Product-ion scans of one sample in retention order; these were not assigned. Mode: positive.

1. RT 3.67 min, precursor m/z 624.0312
269.938   0.01, 289.942   0.01,
331.953   0.02, 333.949   0.02,
351.957   0.01, 393.971   0.03,
395.971   0.01, 413.977   0.02,
415.973   0.02, 455.987   0.02,
475.993   0.03, 477.988   0.05,
540.004   0.11, 541.009   0.01,
558.016   0.05, 622.028   1.00,
624.030   0.04

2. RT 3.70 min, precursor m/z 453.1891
116.966   0.12, 147.046   0.11,
162.079   0.10, 183.016   0.10,
184.844   0.10, 197.087   0.10,
199.066   0.09, 208.065   0.10,
209.068   0.10, 233.931   0.13,
244.087   0.10, 247.136   0.10,
259.107   0.10, 271.124   0.09,
281.181   0.11, 304.685   0.09,
353.866   0.10, 453.185   1.00

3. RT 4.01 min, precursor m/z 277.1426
99.990   0.23, 133.072   0.12,
135.123   0.12, 139.004   0.11,
140.080   0.13, 143.886   0.15,
149.021   0.31, 149.049   0.13,
186.931   0.12, 190.058   0.11,
195.034   0.20, 202.036   0.13,
216.995   0.12, 233.071   0.12,
250.118   0.12, 251.002   0.14,
269.114   0.13, 277.140   1.00

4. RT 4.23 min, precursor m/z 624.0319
289.943   0.01, 309.953   0.01,
311.951   0.01, 331.954   0.02,
351.960   0.02, 373.966   0.01,
393.970   0.04, 413.977   0.03,
415.975   0.02, 455.985   0.03,
457.981   0.01, 475.995   0.03,
477.989   0.05, 540.006   0.16,
541.009   0.02, 558.016   0.05,
622.029   1.00, 624.033   0.03

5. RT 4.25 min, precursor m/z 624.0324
289.944   0.02, 290.931   0.01,
329.960   0.01, 331.955   0.02,
351.961   0.01, 393.973   0.04,
395.966   0.02, 413.975   0.02,
415.972   0.03, 455.988   0.04,
457.985   0.01, 475.994   0.03,
477.989   0.06, 540.006   0.14,
541.006   0.02, 558.014   0.05,
622.028   1.00, 624.029   0.04

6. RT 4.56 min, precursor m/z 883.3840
95.084   0.13, 117.074   0.13,
133.066   0.15, 200.139   0.14,
281.064   0.12, 298.139   0.14,
316.105   0.12, 423.277   0.11,
453.187   1.00, 453.273   0.11,
454.189   0.38, 468.193   0.12,
497.226   0.12, 498.892   0.12,
565.220   0.12, 606.192   0.12,
621.196   0.13, 780.788   0.12

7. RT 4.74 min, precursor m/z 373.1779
104.915   0.13, 108.975   0.13,
167.054   0.12, 175.016   1.00,
181.106   0.14, 197.088   0.19,
198.047   0.13, 229.080   0.13,
233.105   0.23, 260.115   0.15,
275.174   0.13, 280.126   0.13,
291.969   0.15, 303.154   0.14,
327.196   0.12, 355.207   0.13,
355.964   0.13, 356.946   0.15

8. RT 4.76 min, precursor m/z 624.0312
125.992   0.02, 289.944   0.02,
331.956   0.03, 351.960   0.03,
353.956   0.01, 393.971   0.04,
413.975   0.03, 415.973   0.02,
455.986   0.04, 457.981   0.01,
475.992   0.04, 477.988   0.07,
478.986   0.02, 540.005   0.17,
541.006   0.03, 558.014   0.06,
622.029   1.00, 624.035   0.04

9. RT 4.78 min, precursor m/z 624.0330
289.943   0.02, 331.953   0.03,
351.958   0.02, 353.954   0.01,
393.970   0.04, 395.967   0.01,
413.976   0.03, 415.972   0.02,
455.985   0.03, 457.981   0.01,
475.993   0.04, 477.988   0.08,
478.987   0.01, 540.006   0.13,
541.007   0.03, 558.015   0.06,
622.029   1.00, 624.033   0.03

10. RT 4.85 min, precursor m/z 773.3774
175.016   0.09, 227.048   0.01,
231.079   0.06, 275.069   0.06,
331.131   1.00, 332.134   0.16,
333.137   0.02, 387.194   0.77,
388.197   0.18, 389.197   0.03

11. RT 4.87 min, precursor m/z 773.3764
175.016   0.12, 181.024   0.03,
184.074   0.02, 227.044   0.02,
231.076   0.08, 249.087   0.03,
275.070   0.09, 276.068   0.02,
331.131   1.00, 332.135   0.15,
332.175   0.02, 333.137   0.03,
387.193   0.73, 388.196   0.13,
389.198   0.04, 389.244   0.02,
437.196   0.02, 453.183   0.02

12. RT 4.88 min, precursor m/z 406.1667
101.060   0.09, 116.958   0.06,
118.920   0.07, 143.053   0.07,
175.016   1.00, 176.020   0.16,
177.979   0.07, 178.983   0.07,
194.033   0.07, 202.016   0.06,
203.103   0.07, 227.046   0.07,
231.078   0.23, 275.066   0.14,
277.080   0.07, 331.131   0.97,
332.132   0.16, 387.194   0.16

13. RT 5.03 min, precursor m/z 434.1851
119.086   1.00, 120.089   0.22,
133.068   0.27, 135.082   0.70,
135.863   0.20, 140.991   0.18,
143.088   0.16, 154.048   0.17,
161.069   0.21, 166.049   0.21,
178.059   0.18, 184.993   0.19,
219.068   0.17, 243.094   0.19,
274.913   0.18, 303.121   0.41,
337.202   0.30, 420.807   0.18

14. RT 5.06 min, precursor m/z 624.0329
289.943   0.01, 331.956   0.02,
351.959   0.02, 393.970   0.05,
413.976   0.02, 415.969   0.02,
455.989   0.03, 475.995   0.03,
477.990   0.05, 478.991   0.01,
519.999   0.01, 540.005   0.13,
541.007   0.02, 558.014   0.06,
559.012   0.01, 622.029   1.00,
624.032   0.03

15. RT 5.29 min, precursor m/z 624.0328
274.938   0.02, 289.942   0.02,
290.925   0.01, 329.957   0.01,
331.956   0.03, 351.959   0.02,
353.957   0.02, 393.971   0.04,
413.977   0.03, 415.971   0.03,
455.986   0.04, 475.993   0.04,
477.990   0.06, 540.004   0.13,
541.010   0.03, 558.016   0.06,
622.029   1.00, 624.034   0.03

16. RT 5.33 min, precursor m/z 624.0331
247.933   0.02, 289.946   0.03,
290.929   0.01, 311.948   0.02,
331.954   0.03, 351.960   0.02,
393.970   0.04, 413.978   0.02,
415.970   0.03, 455.988   0.04,
457.985   0.02, 475.993   0.04,
477.990   0.07, 540.005   0.14,
541.007   0.02, 558.016   0.05,
622.028   1.00, 624.033   0.03

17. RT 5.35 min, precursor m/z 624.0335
125.992   0.02, 245.939   0.01,
289.945   0.02, 331.954   0.03,
351.959   0.02, 353.960   0.01,
373.964   0.01, 393.970   0.03,
413.976   0.03, 415.972   0.02,
455.986   0.04, 475.993   0.04,
477.988   0.07, 540.005   0.15,
541.006   0.03, 558.015   0.06,
622.029   1.00, 624.034   0.04

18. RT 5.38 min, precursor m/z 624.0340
125.994   0.02, 269.938   0.01,
287.949   0.02, 289.942   0.02,
331.953   0.02, 351.959   0.02,
393.969   0.04, 413.977   0.03,
415.973   0.03, 455.987   0.04,
457.983   0.02, 475.995   0.05,
477.989   0.06, 540.006   0.14,
541.010   0.03, 558.016   0.05,
622.029   1.00, 624.031   0.03

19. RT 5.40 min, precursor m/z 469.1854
113.995   0.06, 129.978   0.06,
133.071   0.14, 134.066   0.07,
142.016   0.07, 163.073   0.07,
188.014   0.07, 214.033   0.06,
222.123   0.08, 261.168   0.06,
298.881   0.08, 307.119   0.07,
371.188   0.07, 381.825   0.08,
385.270   0.07, 387.329   0.08,
460.969   0.06, 469.185   1.00

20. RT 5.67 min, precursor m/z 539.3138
104.109   0.41, 105.111   0.09,
146.984   0.21, 180.954   0.08,
181.029   0.07, 184.073   0.21,
280.154   0.06, 319.196   0.07,
337.205   0.07, 337.272   0.18,
439.212   0.06, 473.205   0.12,
483.247   1.00, 484.251   0.08,
502.264   0.06, 502.328   0.11,
510.285   0.07, 520.336   0.07

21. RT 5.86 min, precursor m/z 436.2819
112.989   0.09, 176.994   0.11,
190.056   0.09, 213.130   0.08,
227.926   0.09, 238.130   0.09,
275.091   0.12, 279.208   0.10,
287.142   0.11, 332.010   0.09,
332.158   0.09, 337.209   0.11,
340.215   0.10, 348.861   0.10,
362.953   0.09, 393.181   1.00,
394.184   0.18, 395.187   0.10

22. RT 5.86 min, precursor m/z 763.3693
125.002   0.03, 183.929   0.01,
184.074   1.00, 185.080   0.09,
186.082   0.01, 235.136   0.01,
313.273   0.01, 372.203   0.01,
391.183   0.01, 392.680   0.01,
393.180   0.77, 393.292   0.02,
394.183   0.20, 395.187   0.03,
396.233   0.01, 443.126   0.01,
760.579   0.04, 761.581   0.04

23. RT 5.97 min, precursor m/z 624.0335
269.937   0.01, 289.946   0.02,
331.954   0.02, 351.961   0.02,
373.962   0.01, 393.971   0.04,
413.975   0.03, 415.971   0.01,
416.962   0.01, 455.988   0.04,
475.994   0.04, 477.990   0.07,
478.983   0.01, 540.005   0.15,
541.007   0.01, 558.017   0.05,
622.030   1.00, 624.035   0.03

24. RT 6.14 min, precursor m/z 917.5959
155.012   0.13, 198.058   0.04,
216.067   0.11, 266.284   0.18,
284.294   0.16, 308.293   0.08,
339.290   1.00, 340.293   0.24,
341.289   0.06, 419.257   0.10,
420.287   0.10, 438.297   0.57,
439.302   0.13, 462.295   0.31,
463.299   0.05, 480.308   0.93,
481.311   0.33, 544.335   0.05

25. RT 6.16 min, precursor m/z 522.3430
104.106   0.20, 105.109   0.01,
124.998   0.07, 163.012   0.01,
166.058   0.02, 184.071   1.00,
185.074   0.06, 258.105   0.03,
339.283   0.04, 504.332   0.04,
505.335   0.02, 522.343   0.16

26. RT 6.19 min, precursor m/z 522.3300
104.103   0.19, 124.995   0.07,
166.055   0.02, 184.066   1.00,
185.068   0.05, 258.099   0.03,
339.273   0.04, 504.319   0.04,
505.321   0.01, 522.329   0.14

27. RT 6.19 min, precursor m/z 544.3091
104.103   0.39, 105.107   0.04,
146.976   0.21, 162.937   0.04,
184.065   0.05, 236.965   0.03,
247.230   0.04, 265.236   0.03,
272.141   0.02, 339.272   0.21,
340.273   0.07, 441.211   0.05,
485.240   1.00, 486.241   0.30,
487.246   0.05, 504.313   0.04,
511.767   0.03, 544.307   0.17

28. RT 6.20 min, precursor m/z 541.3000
104.103   0.49, 105.107   0.06,
109.096   0.05, 146.975   0.20,
184.069   0.07, 192.947   0.06,
240.091   0.07, 321.196   0.05,
339.206   0.07, 339.271   0.27,
340.272   0.07, 445.176   0.05,
475.190   0.07, 485.238   1.00,
486.247   0.09, 504.320   0.10,
505.255   0.05, 511.762   0.07

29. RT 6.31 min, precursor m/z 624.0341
269.937   0.02, 289.945   0.02,
331.953   0.02, 351.962   0.02,
373.965   0.02, 393.973   0.05,
395.966   0.01, 413.978   0.02,
415.975   0.03, 455.987   0.03,
475.993   0.04, 477.988   0.07,
478.987   0.01, 540.005   0.16,
541.008   0.02, 558.015   0.06,
622.030   1.00, 624.031   0.03

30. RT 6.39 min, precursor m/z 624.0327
287.946   0.01, 289.942   0.02,
290.930   0.01, 311.949   0.01,
331.951   0.02, 351.960   0.02,
353.956   0.01, 393.970   0.03,
413.976   0.03, 415.972   0.03,
455.986   0.03, 475.994   0.03,
477.989   0.04, 540.004   0.13,
541.012   0.02, 558.014   0.07,
622.029   1.00, 624.034   0.04

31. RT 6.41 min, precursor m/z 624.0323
289.943   0.02, 291.938   0.02,
329.960   0.01, 331.955   0.02,
333.950   0.01, 351.961   0.02,
393.971   0.04, 413.979   0.04,
415.973   0.03, 455.984   0.05,
457.982   0.01, 475.994   0.05,
477.991   0.08, 540.005   0.15,
541.009   0.02, 558.016   0.05,
622.029   1.00, 624.032   0.03

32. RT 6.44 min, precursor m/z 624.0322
289.945   0.02, 291.939   0.01,
331.953   0.03, 341.306   0.02,
351.959   0.02, 393.970   0.05,
413.978   0.03, 415.973   0.03,
455.987   0.04, 457.985   0.02,
475.993   0.04, 477.990   0.05,
478.987   0.02, 540.005   0.16,
541.005   0.02, 558.016   0.08,
622.029   1.00, 624.033   0.04

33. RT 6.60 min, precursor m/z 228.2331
68.043   0.13, 92.928   0.10,
108.045   0.11, 113.967   0.15,
119.976   0.11, 127.976   0.10,
136.088   0.08, 136.134   0.09,
145.064   0.09, 149.085   0.09,
150.067   0.09, 153.057   0.11,
166.916   0.09, 167.075   0.10,
186.192   0.09, 189.024   0.11,
196.032   0.10, 228.234   1.00

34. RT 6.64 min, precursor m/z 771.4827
184.044   0.05, 184.074   0.50,
185.080   0.11, 338.122   0.04,
341.300   0.09, 369.993   0.04,
447.251   0.05, 504.345   0.06,
509.379   0.07, 512.367   0.04,
534.261   0.04, 538.271   0.04,
590.075   0.04, 605.134   0.04,
614.337   0.05, 629.540   0.08,
664.702   0.04, 771.484   1.00

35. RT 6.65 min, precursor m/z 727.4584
104.104   0.03, 121.060   0.02,
124.985   0.02, 154.949   0.02,
184.075   0.06, 186.089   0.03,
215.169   0.02, 337.276   0.03,
338.279   0.03, 411.112   0.02,
426.739   0.02, 434.080   0.02,
597.277   0.02, 605.741   0.02,
643.357   0.03, 658.827   0.02,
698.064   0.02, 727.458   1.00

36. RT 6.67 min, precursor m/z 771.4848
123.116   0.03, 131.080   0.02,
135.118   0.02, 175.103   0.02,
184.074   0.30, 185.077   0.06,
186.082   0.02, 291.228   0.03,
340.946   0.02, 419.186   0.04,
447.051   0.02, 593.208   0.02,
627.544   0.02, 629.531   0.03,
629.558   0.04, 629.661   0.02,
743.674   0.02, 771.483   1.00

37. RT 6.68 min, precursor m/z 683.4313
107.090   0.02, 184.075   0.05,
245.122   0.02, 271.146   0.02,
274.142   0.02, 317.120   0.02,
360.099   0.02, 369.194   0.02,
420.186   0.02, 425.771   0.02,
431.115   0.02, 496.368   0.02,
505.193   0.02, 534.799   0.02,
556.219   0.02, 597.822   0.02,
680.490   0.02, 683.430   1.00

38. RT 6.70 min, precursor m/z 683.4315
135.076   0.02, 165.099   0.02,
166.063   0.02, 184.072   0.03,
184.095   0.02, 185.076   0.02,
248.216   0.02, 346.123   0.02,
413.239   0.02, 415.194   0.02,
452.172   0.02, 531.032   0.02,
534.643   0.02, 603.028   0.02,
622.027   0.02, 626.364   0.02,
681.390   0.02, 683.431   1.00

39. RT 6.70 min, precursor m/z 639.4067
155.066   0.01, 184.076   0.03,
199.093   0.02, 200.102   0.01,
209.127   0.02, 230.113   0.02,
258.089   0.01, 293.908   0.01,
296.024   0.01, 301.774   0.02,
308.123   0.02, 321.240   0.01,
402.441   0.01, 446.669   0.02,
455.344   0.02, 469.221   0.02,
548.669   0.01, 639.407   1.00

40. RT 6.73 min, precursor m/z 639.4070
133.081   0.02, 169.030   0.01,
184.072   0.07, 207.148   0.01,
214.122   0.01, 328.192   0.01,
436.008   0.01, 459.208   0.01,
459.283   0.01, 477.202   0.02,
477.234   0.04, 478.224   0.01,
478.326   0.03, 495.238   0.02,
513.263   0.02, 535.682   0.01,
553.290   0.03, 639.407   1.00

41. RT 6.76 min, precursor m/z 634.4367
121.064   0.38, 133.085   0.64,
147.078   0.47, 149.095   0.18,
165.089   0.47, 177.110   0.37,
184.069   1.00, 191.102   0.26,
209.112   0.21, 247.201   0.86,
248.203   0.22, 273.215   0.31,
291.224   0.99, 292.231   0.62,
335.250   0.18, 617.412   0.39,
618.414   0.20, 634.435   0.41

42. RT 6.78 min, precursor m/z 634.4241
121.062   0.46, 133.082   0.89,
147.077   0.21, 165.084   0.27,
177.106   0.30, 184.067   1.00,
209.108   0.16, 237.136   0.14,
247.195   0.65, 248.198   0.27,
273.211   0.15, 289.237   0.13,
291.220   0.87, 292.228   0.19,
301.132   0.12, 335.250   0.22,
336.242   0.12, 491.268   0.14

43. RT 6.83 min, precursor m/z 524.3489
104.104   0.18, 105.107   0.02,
124.996   0.08, 166.056   0.03,
184.067   1.00, 185.070   0.05,
186.071   0.02, 258.102   0.04,
341.291   0.05, 342.298   0.01,
447.266   0.02, 506.339   0.04,
507.339   0.02, 524.350   0.13

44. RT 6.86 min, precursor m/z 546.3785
121.062   0.24, 133.083   0.59,
147.076   0.21, 163.105   0.18,
165.086   1.00, 177.109   0.26,
184.068   0.14, 209.106   0.35,
235.129   0.15, 247.196   0.84,
248.200   0.39, 261.209   0.12,
291.223   0.58, 292.228   0.23,
335.242   0.12, 403.221   0.39,
487.263   0.21, 529.348   0.38

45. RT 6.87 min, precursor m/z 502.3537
119.048   0.21, 121.060   1.00,
133.084   0.37, 147.078   0.20,
149.092   0.21, 159.110   0.20,
165.086   0.61, 221.143   0.23,
247.198   0.64, 248.200   0.30,
291.224   0.56, 292.230   0.24,
335.247   0.21, 359.189   0.84,
360.200   0.27, 379.146   0.22,
415.164   0.22, 433.174   0.35

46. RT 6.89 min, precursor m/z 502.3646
121.064   1.00, 133.085   0.57,
135.079   0.23, 165.089   0.69,
166.093   0.27, 175.016   0.25,
177.108   0.41, 209.116   0.37,
247.202   0.68, 247.240   0.19,
248.204   0.38, 253.143   0.20,
291.227   0.65, 292.234   0.29,
359.200   0.30, 433.185   0.20,
447.159   0.24, 485.331   0.24

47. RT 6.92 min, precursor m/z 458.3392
121.064   1.00, 122.066   0.19,
131.082   0.18, 133.062   0.22,
133.084   0.40, 147.080   0.30,
165.092   0.76, 209.116   0.17,
222.893   0.15, 227.126   0.25,
247.202   0.78, 248.206   0.28,
271.146   0.34, 291.226   0.38,
292.241   0.23, 315.175   0.80,
316.177   0.16, 441.302   0.16

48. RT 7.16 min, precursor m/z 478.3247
91.054   0.11, 122.049   0.06,
157.075   0.06, 225.063   0.06,
302.987   0.06, 321.206   0.08,
335.008   0.06, 340.293   0.10,
356.938   0.06, 387.172   0.08,
394.738   0.06, 396.212   0.06,
403.119   0.08, 411.068   0.06,
420.280   0.06, 434.258   0.17,
435.275   0.10, 478.320   1.00

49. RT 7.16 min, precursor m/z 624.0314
289.944   0.02, 291.940   0.01,
323.255   0.02, 331.954   0.02,
351.960   0.02, 353.956   0.01,
393.972   0.04, 413.977   0.02,
415.970   0.03, 455.987   0.02,
475.994   0.04, 477.988   0.06,
478.986   0.01, 540.006   0.13,
541.007   0.02, 558.015   0.05,
622.030   1.00, 624.035   0.05

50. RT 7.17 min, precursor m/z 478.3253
146.093   0.07, 151.023   0.08,
169.086   0.07, 187.009   0.07,
223.060   0.07, 223.099   0.09,
263.860   0.07, 265.257   0.07,
279.065   0.07, 339.179   0.08,
339.238   0.08, 339.283   0.11,
351.133   0.07, 408.228   0.07,
421.132   0.07, 436.255   0.08,
449.289   0.12, 478.319   1.00

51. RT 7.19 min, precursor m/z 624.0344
290.929   0.01, 331.954   0.02,
333.952   0.01, 351.957   0.01,
353.959   0.01, 373.964   0.01,
393.972   0.05, 413.977   0.03,
415.973   0.03, 455.989   0.04,
457.982   0.01, 475.993   0.04,
477.990   0.07, 540.005   0.16,
541.011   0.02, 558.014   0.05,
622.029   1.00, 624.031   0.04

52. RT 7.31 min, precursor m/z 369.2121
92.060   0.02, 103.055   0.05,
104.064   0.04, 105.072   0.03,
107.089   0.11, 115.058   0.02,
117.075   0.08, 118.077   0.03,
119.089   1.00, 120.092   0.17,
131.089   0.03, 133.068   0.15,
134.070   0.02, 135.084   0.11,
136.087   0.03, 144.097   0.02,
157.104   0.04, 159.118   0.05

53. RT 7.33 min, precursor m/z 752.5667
103.058   0.05, 119.089   0.65,
120.092   0.05, 133.066   0.04,
133.106   0.03, 135.083   0.08,
184.077   0.10, 186.078   0.03,
203.181   0.03, 205.127   0.03,
235.134   0.03, 307.304   0.04,
361.280   0.15, 369.210   1.00,
370.214   0.23, 371.216   0.04,
387.206   0.03, 392.291   0.06

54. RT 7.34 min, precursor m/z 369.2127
91.058   0.02, 103.056   0.02,
104.064   0.03, 105.071   0.02,
107.088   0.11, 115.057   0.03,
117.071   0.05, 119.089   1.00,
120.092   0.13, 131.089   0.02,
133.069   0.09, 133.104   0.01,
134.070   0.01, 135.084   0.11,
136.090   0.01, 144.097   0.01,
159.121   0.05, 205.127   0.01

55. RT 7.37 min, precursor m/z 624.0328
184.076   0.02, 289.946   0.02,
331.953   0.03, 351.961   0.02,
353.953   0.01, 354.941   0.01,
393.968   0.04, 413.978   0.02,
415.971   0.02, 455.985   0.03,
457.984   0.01, 475.994   0.04,
477.989   0.06, 540.006   0.13,
541.007   0.03, 558.016   0.06,
622.029   1.00, 624.036   0.03

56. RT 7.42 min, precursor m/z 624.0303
184.073   0.03, 289.943   0.02,
329.959   0.02, 331.956   0.04,
351.963   0.02, 393.971   0.05,
395.966   0.02, 413.978   0.03,
415.974   0.04, 416.960   0.02,
455.987   0.05, 475.992   0.06,
477.988   0.08, 540.006   0.16,
541.008   0.02, 558.014   0.05,
622.028   1.00, 624.033   0.04

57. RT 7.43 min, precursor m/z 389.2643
97.992   0.12, 102.054   0.14,
123.092   0.14, 133.075   0.14,
139.988   0.12, 167.075   0.14,
173.021   0.17, 191.136   0.14,
194.873   0.15, 247.208   0.17,
249.175   0.12, 250.901   0.12,
270.275   0.13, 271.940   0.12,
273.106   0.13, 310.010   0.13,
379.172   0.12, 389.266   1.00

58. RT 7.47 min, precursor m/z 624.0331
184.076   0.04, 289.944   0.02,
311.950   0.01, 331.954   0.02,
351.959   0.02, 373.967   0.01,
393.970   0.04, 413.979   0.04,
415.970   0.02, 455.986   0.04,
475.995   0.04, 477.989   0.06,
540.004   0.16, 541.008   0.02,
558.015   0.05, 559.022   0.01,
622.029   1.00, 624.030   0.04

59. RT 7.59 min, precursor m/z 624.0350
247.930   0.02, 269.937   0.02,
291.940   0.01, 331.955   0.03,
351.962   0.02, 353.958   0.01,
373.965   0.01, 393.971   0.03,
413.977   0.03, 415.972   0.04,
455.987   0.04, 475.990   0.05,
477.988   0.07, 540.006   0.19,
541.006   0.03, 558.017   0.05,
622.028   1.00, 624.034   0.03

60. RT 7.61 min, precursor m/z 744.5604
124.999   0.13, 163.159   0.07,
184.074   1.00, 184.231   0.07,
185.077   0.09, 201.090   0.06,
204.083   0.12, 263.232   0.10,
266.253   0.06, 339.226   0.06,
478.437   0.07, 482.383   0.07,
483.402   0.07, 602.350   0.07,
603.536   0.19, 604.536   0.16,
605.537   0.08, 744.570   0.09

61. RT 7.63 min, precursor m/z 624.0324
269.935   0.01, 289.943   0.02,
291.941   0.01, 331.955   0.02,
351.961   0.02, 353.956   0.02,
393.971   0.05, 413.974   0.03,
415.974   0.02, 455.986   0.05,
457.980   0.01, 475.990   0.04,
477.989   0.06, 540.004   0.16,
541.010   0.03, 558.016   0.05,
622.029   1.00, 624.035   0.04

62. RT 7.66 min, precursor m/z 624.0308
289.943   0.02, 329.960   0.02,
331.954   0.04, 351.962   0.02,
393.970   0.05, 395.965   0.02,
413.977   0.03, 415.971   0.02,
455.987   0.04, 457.980   0.02,
475.993   0.05, 477.989   0.06,
540.005   0.18, 541.010   0.02,
558.013   0.06, 559.016   0.02,
622.029   1.00, 624.029   0.03

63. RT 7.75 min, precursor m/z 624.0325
125.993   0.02, 269.938   0.01,
289.944   0.02, 331.955   0.03,
349.962   0.01, 351.963   0.02,
393.971   0.06, 413.978   0.04,
415.973   0.04, 455.986   0.04,
475.993   0.04, 477.990   0.05,
540.006   0.19, 541.011   0.03,
558.016   0.05, 559.014   0.01,
622.029   1.00, 624.034   0.05

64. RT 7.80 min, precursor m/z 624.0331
125.994   0.01, 292.927   0.01,
331.952   0.02, 333.952   0.01,
371.967   0.01, 393.972   0.05,
413.978   0.03, 415.973   0.02,
416.960   0.01, 455.986   0.03,
475.990   0.04, 477.988   0.08,
540.005   0.14, 541.003   0.02,
558.017   0.06, 567.189   0.02,
622.029   1.00, 624.034   0.03

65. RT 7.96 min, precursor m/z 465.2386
119.145   0.12, 140.900   0.12,
149.133   0.14, 154.895   0.12,
155.006   0.14, 194.873   0.13,
195.000   0.12, 217.124   0.12,
251.213   0.14, 256.992   0.13,
303.182   0.13, 312.939   0.13,
363.150   0.13, 399.261   0.13,
408.151   0.12, 409.180   0.33,
415.120   0.14, 465.237   1.00

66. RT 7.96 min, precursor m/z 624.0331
248.983   0.01, 274.936   0.01,
291.944   0.01, 331.955   0.02,
351.960   0.02, 373.964   0.02,
393.970   0.06, 413.976   0.02,
415.970   0.03, 455.985   0.02,
457.983   0.01, 475.990   0.05,
477.988   0.05, 540.006   0.16,
541.003   0.02, 558.018   0.05,
622.029   1.00, 624.035   0.03

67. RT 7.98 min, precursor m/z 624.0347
267.947   0.01, 289.945   0.02,
309.955   0.02, 331.953   0.04,
351.963   0.03, 352.943   0.01,
393.973   0.06, 413.979   0.03,
415.971   0.03, 455.986   0.04,
457.988   0.01, 475.994   0.04,
477.990   0.08, 540.006   0.15,
541.009   0.03, 558.017   0.07,
622.029   1.00, 624.032   0.05

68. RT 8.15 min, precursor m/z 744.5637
109.101   0.07, 124.124   0.08,
126.148   0.06, 184.075   1.00,
185.080   0.07, 186.077   0.09,
247.247   0.06, 263.235   0.08,
264.272   0.08, 306.281   0.08,
337.275   0.07, 338.288   0.06,
339.293   0.06, 366.140   0.09,
413.892   0.07, 603.536   0.36,
604.544   0.15, 605.542   0.09

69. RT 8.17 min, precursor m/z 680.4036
109.103   0.04, 124.999   0.06,
155.104   0.11, 161.920   0.04,
173.209   0.05, 184.072   1.00,
185.072   0.05, 242.133   0.06,
292.974   0.04, 311.200   0.04,
341.307   0.09, 393.371   0.04,
495.399   0.33, 496.396   0.22,
497.408   0.04, 506.362   0.04,
521.440   0.04, 678.474   0.06

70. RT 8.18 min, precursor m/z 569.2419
111.077   0.08, 133.086   0.09,
137.062   0.08, 167.106   0.07,
181.034   0.07, 185.011   0.15,
243.103   0.09, 264.124   0.08,
265.036   0.09, 267.117   0.08,
273.218   0.13, 295.166   0.09,
313.259   0.10, 363.168   0.08,
383.266   0.08, 419.171   0.08,
531.258   0.08, 569.240   1.00

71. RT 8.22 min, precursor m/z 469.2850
133.058   0.04, 151.114   0.04,
163.107   0.04, 163.995   0.04,
197.074   0.04, 213.039   0.04,
234.079   0.04, 260.239   0.04,
273.802   0.04, 285.107   0.04,
322.932   0.04, 343.121   0.04,
343.219   0.47, 344.221   0.10,
356.325   0.04, 421.122   0.04,
432.340   0.04, 469.284   1.00

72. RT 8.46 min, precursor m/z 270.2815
102.093   0.12, 109.077   0.06,
111.088   0.06, 116.107   0.13,
121.065   0.06, 135.036   0.07,
156.185   0.08, 156.990   0.06,
171.116   0.06, 175.002   0.09,
188.118   0.11, 201.162   0.08,
205.183   0.06, 214.221   0.07,
229.162   0.07, 253.269   0.08,
262.076   0.07, 270.282   1.00

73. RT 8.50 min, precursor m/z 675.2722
47.975   0.02, 184.073   0.20,
184.105   0.02, 185.069   0.02,
233.947   0.02, 249.188   0.03,
289.097   0.04, 307.118   0.02,
409.177   0.07, 423.134   0.03,
462.212   0.03, 471.124   0.06,
532.893   0.02, 545.665   0.02,
554.790   0.02, 656.333   0.02,
673.107   0.03, 675.275   1.00

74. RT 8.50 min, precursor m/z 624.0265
269.935   0.01, 274.928   0.02,
290.924   0.02, 331.951   0.03,
351.957   0.02, 393.966   0.04,
395.959   0.01, 413.974   0.03,
415.968   0.04, 455.981   0.04,
475.990   0.04, 477.984   0.07,
540.001   0.14, 541.004   0.02,
558.012   0.07, 622.023   1.00,
622.118   0.02, 624.026   0.05

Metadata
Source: Homo sapiens
Mass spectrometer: maXis
Sample: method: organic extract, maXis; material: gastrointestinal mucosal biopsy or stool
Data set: Human dataset
